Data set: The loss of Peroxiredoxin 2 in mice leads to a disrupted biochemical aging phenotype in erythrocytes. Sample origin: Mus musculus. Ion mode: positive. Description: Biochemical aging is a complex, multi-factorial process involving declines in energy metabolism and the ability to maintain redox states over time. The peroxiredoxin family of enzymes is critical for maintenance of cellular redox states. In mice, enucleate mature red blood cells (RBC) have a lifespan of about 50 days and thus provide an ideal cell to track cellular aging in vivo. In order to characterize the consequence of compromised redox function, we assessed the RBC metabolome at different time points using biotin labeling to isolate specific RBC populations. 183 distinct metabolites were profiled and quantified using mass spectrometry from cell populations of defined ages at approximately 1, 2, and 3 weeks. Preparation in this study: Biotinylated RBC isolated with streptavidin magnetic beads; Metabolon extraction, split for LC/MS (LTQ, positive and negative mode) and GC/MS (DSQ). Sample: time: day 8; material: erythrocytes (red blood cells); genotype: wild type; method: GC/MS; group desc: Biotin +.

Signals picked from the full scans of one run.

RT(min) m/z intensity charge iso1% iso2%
10.60 76.1 6.6e4 - - -
10.61 77.0 2.1e5 - - -
10.61 104.1 2.0e5 - - -
10.61 77.9 1.8e5 - - -
10.61 71.1 1.8e5 - - -
10.61 118.9 1.7e5 - - -
10.61 89.6 1.7e5 - - -
10.61 65.1 1.5e5 - - -
10.61 56.2 1.5e5 - - -
10.61 117.0 1.3e5 - - -
10.61 79.2 1.1e5 - - -
10.61 69.2 9.5e4 - - -
10.61 70.2 9.5e4 - - -
10.61 134.1 9.1e4 - - -
10.61 103.2 9.0e4 - - -
10.61 148.3 7.6e4 - - -
10.61 105.0 2.8e5 - - -
10.61 90.2 2.6e5 - - -
10.61 148.0 8.4e4 - - -
10.61 85.2 6.0e4 - - -
10.61 72.7 1.7e5 - - -
10.62 204.2 7.9e4 - - -
10.63 206.7 2.0e5 - - -
10.64 96.1 9.3e4 - - -
10.64 132.8 9.2e4 - - -
10.65 205.1 6.4e4 - - -
10.67 73.9 6.6e4 - - -
10.68 281.3 6.7e4 - - -
10.69 205.8 6.8e4 - - -
10.72 254.3 7.5e4 - - -
10.72 155.2 7.5e4 - - -
10.73 154.2 2.2e5 - - -
10.73 133.1 7.9e4 - - -
10.73 117.2 7.0e4 - - -
10.73 218.1 6.1e4 - - -
10.73 255.2 6.0e4 1 18 -
10.73 230.2 2.1e5 - - -
10.73 175.1 1.9e5 - - -
10.73 100.1 1.6e5 - - -
10.73 200.3 1.3e5 - - -
10.73 69.1 1.1e5 - - -
10.73 218.4 1.0e5 - - -
10.73 228.3 1.0e5 - - -
10.73 59.0 9.8e4 - - -
10.73 86.2 8.5e4 - - -
10.73 131.2 8.1e4 - - -
10.73 172.1 7.3e4 - - -
10.73 231.1 6.0e4 - - -
10.74 72.2 2.1e5 - - -
10.74 173.1 9.7e4 - - -
10.74 148.1 8.7e4 - - -
10.74 229.4 8.6e4 - - -
10.74 202.2 6.7e4 - - -
10.74 130.8 6.6e4 - - -
10.74 101.2 6.1e4 - - -
10.74 115.1 6.0e4 - - -
10.76 209.1 1.1e5 - - -
10.76 299.2 5.9e4 - - -
10.77 96.1 9.5e4 - - -
10.77 205.5 7.0e4 - - -
10.77 59.1 5.9e4 - - -
10.79 116.8 7.9e4 - - -
10.79 74.0 1.0e5 - - -
10.79 152.1 7.0e4 - - -
10.80 191.2 7.1e4 1 20 -
10.83 209.3 8.2e4 - - -
10.83 218.3 6.2e4 - - -
10.84 206.6 1.5e5 - - -
10.85 133.1 9.4e4 - - -
10.85 75.9 6.7e4 - - -
10.86 74.1 1.0e5 - - -
10.88 299.3 1.0e5 - - -
10.89 148.1 7.9e4 - - -
10.91 191.1 7.2e4 - - -
10.91 281.2 1.0e5 - - -
10.92 72.1 6.7e4 - - -
10.92 77.7 7.3e4 - - -
10.94 282.2 6.7e4 - - -
10.95 69.1 6.9e4 - - -
10.95 299.3 1.2e5 - - -
10.96 217.1 9.4e4 - - -
10.96 191.2 9.6e4 - - -
10.96 281.4 6.0e4 - - -
10.97 149.1 1.9e5 1 18 -
10.97 148.2 8.3e4 - - -
10.98 148.9 8.7e4 - - -
10.98 206.2 1.2e5 - - -
10.99 133.0 9.0e4 - - -
10.99 204.3 1.6e5 - - -
10.99 205.3 1.2e5 - - -
10.99 74.2 9.2e4 - - -
11.00 69.0 6.4e4 - - -
11.00 96.0 1.1e5 - - -
11.04 206.5 1.6e5 - - -
11.04 209.2 7.7e4 - - -
11.05 205.9 7.8e4 - - -
11.06 72.7 1.9e5 - - -
11.09 221.2 9.5e4 - - -
11.09 148.1 8.3e4 - - -
11.10 135.2 5.9e4 - - -
